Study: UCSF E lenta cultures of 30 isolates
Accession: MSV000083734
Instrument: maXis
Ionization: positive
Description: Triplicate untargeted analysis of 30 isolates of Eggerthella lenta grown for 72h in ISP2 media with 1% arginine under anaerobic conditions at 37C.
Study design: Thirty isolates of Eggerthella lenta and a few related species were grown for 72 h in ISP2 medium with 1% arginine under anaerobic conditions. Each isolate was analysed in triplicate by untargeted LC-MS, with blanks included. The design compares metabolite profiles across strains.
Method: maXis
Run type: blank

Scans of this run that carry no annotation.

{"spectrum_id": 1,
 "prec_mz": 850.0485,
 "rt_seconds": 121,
 "peak_list": [[155.982,63],[210.919,51],[227.924,67],[245.937,95],[246.926,87],[254.965,44],[299.928,56],[329.970,41],[491.064,42],[563.978,106],[655.976,72],[675.980,88],[709.105,51],[723.247,43],[808.002,999],[809.006,128],[850.040,150]]}

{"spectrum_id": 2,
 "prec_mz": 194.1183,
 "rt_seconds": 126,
 "peak_list": [[83.049,98],[84.959,98],[85.031,68],[89.060,115],[104.050,55],[105.034,76],[107.086,74],[113.944,65],[123.043,115],[123.119,65],[135.045,126],[143.031,90],[145.104,117],[148.981,68],[149.099,79],[151.114,71],[152.951,65],[154.963,166],[157.014,101],[159.117,65],[161.050,74],[165.169,139],[177.127,134],[178.036,65],[178.998,96],[187.096,55],[194.120,999]]}

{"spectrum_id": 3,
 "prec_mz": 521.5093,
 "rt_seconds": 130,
 "peak_list": [[165.944,159],[207.025,183],[220.927,125],[229.929,139],[235.099,135],[237.148,183],[241.031,168],[253.119,202],[262.970,168],[265.021,139],[265.062,149],[270.948,226],[289.187,192],[303.062,125],[342.923,187],[374.064,211],[374.939,202],[379.924,207],[386.475,154],[395.484,442],[404.498,173],[442.481,230],[442.988,135],[444.037,139],[449.549,183],[451.493,999],[451.987,192],[454.981,149],[456.865,168],[466.045,135],[474.326,197],[486.976,178],[498.488,216],[498.518,202],[498.684,159],[507.481,173]]}

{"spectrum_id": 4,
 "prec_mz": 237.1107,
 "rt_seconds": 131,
 "peak_list": [[79.056,138],[97.027,105],[98.975,90],[100.114,111],[101.057,168],[119.083,84],[120.996,105],[121.104,105],[125.986,45],[133.101,129],[144.094,126],[165.104,111],[177.087,78],[178.131,144],[179.105,141],[181.088,84],[195.121,99],[203.878,108],[207.079,99],[209.039,63],[216.021,87],[218.926,33],[221.090,105],[224.034,132],[237.113,999]]}

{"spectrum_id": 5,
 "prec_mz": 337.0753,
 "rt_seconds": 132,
 "peak_list": [[80.950,708],[81.091,363],[84.959,617],[121.064,345],[123.079,200],[136.063,436],[140.071,545],[140.115,617],[141.093,508],[159.985,708],[160.085,890],[181.084,490],[192.890,472],[210.035,454],[226.062,545],[233.077,581],[234.920,999],[253.047,581],[261.087,236],[276.074,708],[277.145,508],[288.053,436],[333.010,508]]}

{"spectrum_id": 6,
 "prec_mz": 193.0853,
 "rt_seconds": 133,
 "peak_list": [[81.077,400],[82.983,219],[86.097,380],[91.058,238],[98.992,333],[107.051,323],[133.964,361],[134.896,295],[135.046,999],[150.957,209],[153.014,190],[157.019,257],[170.978,247],[176.102,419],[184.954,295],[193.083,970]]}

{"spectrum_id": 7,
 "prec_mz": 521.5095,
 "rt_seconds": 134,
 "peak_list": [[101.991,129],[111.976,146],[123.081,177],[139.033,194],[167.940,172],[192.017,138],[197.082,134],[223.059,138],[227.929,177],[229.920,151],[248.925,138],[250.918,392],[280.069,151],[284.863,151],[298.090,125],[321.930,134],[330.963,250],[339.940,125],[393.987,146],[395.482,379],[396.927,164],[424.468,220],[432.466,155],[442.478,999],[442.672,185],[451.492,728],[453.934,138],[454.028,177],[480.504,181],[498.500,663],[498.996,138],[499.077,164],[507.441,172],[507.507,422],[507.996,293],[518.504,155]]}

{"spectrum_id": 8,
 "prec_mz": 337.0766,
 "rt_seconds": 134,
 "peak_list": [[84.964,74],[86.097,114],[123.082,71],[151.112,87],[159.031,118],[169.059,57],[180.043,54],[201.021,81],[205.031,91],[240.945,148],[253.070,118],[261.112,128],[261.223,131],[264.282,87],[267.092,44],[285.111,101],[287.071,67],[299.055,121],[315.065,84],[317.162,87],[319.135,98],[322.128,161],[334.124,94],[335.071,71],[335.184,185],[335.219,91],[337.081,999]]}

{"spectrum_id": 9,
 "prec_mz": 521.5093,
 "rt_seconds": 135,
 "peak_list": [[130.985,124],[158.978,124],[179.957,134],[208.102,130],[208.921,127],[215.124,110],[229.920,185],[245.932,155],[253.027,127],[253.870,127],[262.913,124],[301.024,120],[319.942,175],[328.957,120],[335.949,130],[341.240,117],[346.978,189],[386.978,281],[387.100,117],[395.990,192],[396.484,117],[408.906,165],[422.978,196],[424.467,113],[442.484,999],[442.875,148],[451.490,505],[480.455,113],[498.495,893],[498.998,422],[499.460,117],[507.500,996],[507.998,203],[509.113,124],[514.780,124],[519.008,196]]}

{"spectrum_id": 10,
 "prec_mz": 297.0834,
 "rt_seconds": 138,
 "peak_list": [[85.064,565],[95.085,608],[99.043,608],[110.068,666],[122.986,492],[124.047,521],[133.102,536],[141.094,405],[165.058,492],[171.035,376],[182.955,420],[183.106,666],[189.021,507],[192.985,420],[194.994,376],[195.032,420],[208.043,550],[223.033,405],[224.032,652],[226.049,362],[239.142,507],[248.989,434],[249.992,622],[250.949,652],[257.010,420],[262.955,492],[265.024,521],[266.021,507],[267.005,782],[275.223,492],[281.031,521],[281.061,753],[283.015,405],[283.043,579],[295.111,449],[295.153,999]]}

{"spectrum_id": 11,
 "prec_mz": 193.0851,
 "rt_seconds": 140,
 "peak_list": [[107.047,186],[115.023,232],[123.040,217],[123.119,279],[135.046,550],[137.071,217],[137.098,201],[151.965,325],[157.052,132],[159.056,341],[175.073,294],[176.944,124],[190.066,240],[193.082,999]]}

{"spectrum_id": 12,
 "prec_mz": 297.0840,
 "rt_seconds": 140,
 "peak_list": [[84.080,392],[84.964,404],[99.116,464],[105.034,511],[110.069,452],[117.958,369],[119.936,452],[123.041,523],[133.012,523],[145.011,380],[177.115,452],[201.129,416],[203.032,547],[206.024,416],[207.032,916],[209.004,345],[210.988,571],[215.061,476],[222.998,500],[223.036,452],[225.046,999],[229.003,380],[235.130,416],[237.101,440],[239.045,392],[239.126,440],[249.987,654],[250.998,380],[251.036,404],[255.081,345],[257.829,404],[266.997,357],[268.000,654],[279.074,380],[281.053,595],[295.148,856]]}

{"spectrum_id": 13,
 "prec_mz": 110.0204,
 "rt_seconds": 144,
 "peak_list": [[76.982,58],[77.998,223],[81.040,47],[82.996,95],[86.010,57],[87.004,999],[88.023,126],[96.011,599],[99.014,202],[99.948,48],[107.018,54]]}

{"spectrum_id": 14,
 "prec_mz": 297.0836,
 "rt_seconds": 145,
 "peak_list": [[75.027,510],[107.049,383],[124.077,383],[137.098,276],[140.919,361],[151.071,414],[152.050,287],[155.981,393],[157.079,510],[162.045,404],[180.002,351],[183.088,330],[185.121,276],[194.996,340],[195.105,531],[214.920,319],[220.959,531],[225.044,627],[237.008,308],[246.113,276],[248.995,553],[250.934,351],[254.951,617],[265.022,786],[267.004,701],[269.022,425],[272.086,287],[280.235,276],[281.043,531],[281.081,298],[282.041,298],[283.032,521],[284.038,330],[295.106,319],[295.151,999],[295.189,351]]}

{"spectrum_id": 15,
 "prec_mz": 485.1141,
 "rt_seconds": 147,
 "peak_list": [[115.042,34],[130.161,46],[151.031,47],[156.123,29],[169.089,53],[190.908,30],[202.840,36],[207.035,30],[223.064,45],[236.098,36],[240.891,44],[248.878,39],[250.111,41],[251.952,35],[262.067,31],[267.032,46],[273.113,36],[283.053,29],[288.122,40],[300.907,42],[302.073,32],[311.185,43],[328.196,40],[328.957,45],[338.935,33],[347.762,29],[348.946,61],[351.064,34],[362.111,35],[376.874,41],[385.019,41],[401.440,43],[415.159,39],[459.400,34],[462.027,29],[485.116,999]]}

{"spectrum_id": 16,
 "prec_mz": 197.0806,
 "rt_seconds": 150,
 "peak_list": [[75.028,641],[109.108,603],[113.068,547],[115.956,603],[130.986,415],[136.903,547],[142.139,565],[150.039,773],[150.088,679],[151.114,565],[152.111,396],[154.079,999],[156.962,584],[158.010,622],[167.048,792],[169.132,565],[178.114,528],[195.040,226]]}

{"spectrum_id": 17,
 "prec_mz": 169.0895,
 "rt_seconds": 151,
 "peak_list": [[79.057,552],[84.959,417],[100.086,298],[109.064,999],[111.046,850],[113.965,298],[123.083,686],[133.103,552],[135.068,567],[137.097,537],[139.085,477],[140.136,432],[140.958,522],[141.091,537],[143.068,388],[150.042,924],[151.084,403],[152.996,567],[157.016,537],[167.062,328]]}

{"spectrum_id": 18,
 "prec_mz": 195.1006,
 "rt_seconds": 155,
 "peak_list": [[96.080,309],[98.059,191],[108.070,272],[109.931,481],[112.027,309],[123.040,218],[123.078,300],[125.098,345],[132.046,245],[132.969,318],[134.961,218],[135.044,999],[135.118,391],[137.062,418],[137.101,309],[139.073,336],[141.974,209],[144.040,127],[149.105,363],[150.989,327],[154.076,618],[167.058,218],[170.969,245],[176.081,363],[177.093,300]]}

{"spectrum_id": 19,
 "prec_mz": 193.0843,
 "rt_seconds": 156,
 "peak_list": [[81.069,73],[97.992,75],[105.953,73],[113.057,59],[117.091,56],[120.897,80],[132.923,87],[133.049,56],[134.976,80],[135.045,284],[141.050,89],[141.992,82],[149.048,82],[149.097,78],[149.138,75],[155.082,75],[156.120,52],[160.989,75],[168.954,59],[193.084,999]]}

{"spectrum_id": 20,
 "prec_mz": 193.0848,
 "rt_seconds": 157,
 "peak_list": [[79.054,96],[98.062,100],[107.046,103],[135.046,207],[137.098,186],[143.927,145],[145.944,59],[147.040,83],[149.056,72],[149.108,62],[151.090,107],[152.047,145],[164.946,72],[166.013,41],[166.937,121],[169.180,62],[172.003,110],[174.059,110],[183.033,55],[189.049,76],[193.085,999]]}

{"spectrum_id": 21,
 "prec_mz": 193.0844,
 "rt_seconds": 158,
 "peak_list": [[81.957,90],[98.059,113],[107.045,121],[121.068,79],[123.039,79],[130.963,124],[133.016,98],[135.044,441],[135.087,136],[145.012,158],[148.023,117],[151.076,102],[157.077,121],[169.936,113],[170.942,72],[171.011,102],[177.019,102],[184.095,117],[188.980,75],[193.084,999]]}

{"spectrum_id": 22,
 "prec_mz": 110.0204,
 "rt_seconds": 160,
 "peak_list": [[77.022,43],[77.998,128],[81.067,47],[81.938,57],[86.008,84],[87.004,999],[91.057,42],[96.010,229],[99.015,245],[100.019,69]]}

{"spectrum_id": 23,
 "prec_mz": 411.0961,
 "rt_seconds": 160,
 "peak_list": [[96.044,90],[97.104,66],[108.996,47],[115.075,62],[126.092,100],[128.055,56],[132.083,47],[135.012,73],[140.071,120],[145.928,79],[148.896,60],[156.979,64],[159.119,60],[168.980,64],[174.032,64],[176.892,66],[180.052,53],[191.070,88],[196.024,73],[200.088,83],[209.048,51],[227.044,49],[235.028,47],[238.941,71],[239.137,69],[258.979,69],[296.997,47],[305.970,73],[307.103,51],[318.029,77],[319.081,66],[331.995,64],[357.074,49],[382.954,60],[408.873,128],[411.099,999]]}

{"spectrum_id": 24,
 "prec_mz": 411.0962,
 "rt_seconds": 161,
 "peak_list": [[86.032,65],[96.052,76],[103.978,65],[111.079,76],[114.956,118],[121.063,67],[123.046,59],[139.010,109],[182.994,61],[183.027,67],[185.009,59],[187.026,70],[190.890,78],[200.925,72],[213.099,74],[231.019,94],[233.122,65],[239.091,104],[253.053,74],[264.117,67],[265.072,74],[265.110,63],[266.047,83],[275.065,96],[277.117,78],[297.038,91],[309.056,78],[319.040,59],[325.002,76],[344.983,98],[353.044,61],[355.070,59],[365.263,70],[365.673,113],[408.771,87],[411.093,999]]}

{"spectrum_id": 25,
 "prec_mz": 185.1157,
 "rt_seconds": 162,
 "peak_list": [[84.961,76],[87.936,79],[98.975,91],[109.066,289],[116.983,91],[119.961,91],[123.036,32],[125.057,137],[127.099,228],[129.057,93],[133.053,120],[135.942,79],[139.077,117],[141.990,88],[143.996,120],[144.990,199],[145.053,82],[158.016,93],[158.079,117],[162.978,64],[163.114,96],[163.944,76],[164.006,111],[164.119,82],[165.144,102],[166.096,61],[169.017,61],[181.125,102],[185.115,999]]}

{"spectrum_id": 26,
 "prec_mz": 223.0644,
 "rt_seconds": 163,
 "peak_list": [[97.064,113],[97.967,106],[98.975,169],[105.035,85],[115.000,100],[134.948,100],[139.994,138],[140.958,128],[141.962,247],[144.999,100],[151.075,116],[158.972,91],[162.965,125],[164.954,78],[165.984,110],[172.064,94],[172.957,78],[173.977,91],[175.052,78],[178.960,100],[180.015,91],[191.001,332],[192.001,207],[193.054,103],[194.123,100],[198.988,100],[200.102,110],[200.975,81],[207.037,777],[207.120,91],[208.037,188],[209.010,370],[210.008,200],[210.031,91],[211.018,97],[223.065,999]]}

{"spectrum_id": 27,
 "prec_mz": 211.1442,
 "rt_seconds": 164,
 "peak_list": [[81.070,84],[84.080,80],[84.960,47],[95.043,58],[96.045,56],[98.060,122],[102.971,90],[109.067,99],[113.095,62],[115.076,82],[122.107,71],[125.986,62],[126.987,69],[131.937,110],[138.130,144],[139.053,69],[139.148,82],[139.972,99],[141.970,64],[143.997,185],[149.945,71],[150.069,88],[154.076,67],[155.107,60],[155.154,71],[158.996,84],[183.149,47],[201.866,88],[211.146,999]]}

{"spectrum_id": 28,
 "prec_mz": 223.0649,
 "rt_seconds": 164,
 "peak_list": [[81.071,81],[85.064,79],[101.027,74],[111.044,48],[111.082,52],[123.043,54],[125.098,79],[127.045,122],[132.006,81],[135.086,91],[138.979,75],[150.941,75],[153.005,79],[153.019,72],[155.036,132],[159.968,52],[165.023,52],[165.088,122],[165.168,48],[166.985,54],[170.995,66],[174.956,56],[177.071,79],[178.001,70],[179.110,50],[180.943,108],[182.027,95],[191.001,260],[191.996,54],[194.992,66],[200.987,87],[207.033,691],[208.032,225],[209.013,159],[209.023,157],[223.064,999]]}

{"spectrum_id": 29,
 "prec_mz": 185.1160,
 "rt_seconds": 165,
 "peak_list": [[79.017,111],[93.071,158],[97.989,166],[98.973,209],[109.067,111],[115.008,158],[116.952,132],[124.033,171],[125.099,90],[127.095,350],[132.976,128],[140.998,107],[143.051,137],[144.993,166],[145.100,120],[146.104,111],[151.994,81],[156.979,102],[160.976,141],[161.012,102],[163.116,303],[165.034,47],[181.128,226],[185.116,999]]}

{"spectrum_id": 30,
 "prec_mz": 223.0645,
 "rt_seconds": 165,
 "peak_list": [[86.021,122],[112.956,84],[112.998,122],[119.091,97],[131.034,143],[136.112,111],[137.006,115],[138.094,139],[141.006,84],[147.049,157],[154.003,143],[165.980,136],[175.973,136],[179.050,56],[180.985,178],[181.120,153],[181.985,87],[191.002,522],[191.042,111],[198.976,115],[200.858,108],[203.089,87],[207.033,849],[207.176,122],[207.196,111],[208.034,230],[209.010,219],[210.011,146],[211.007,108],[216.986,87],[218.008,90],[223.066,999]]}
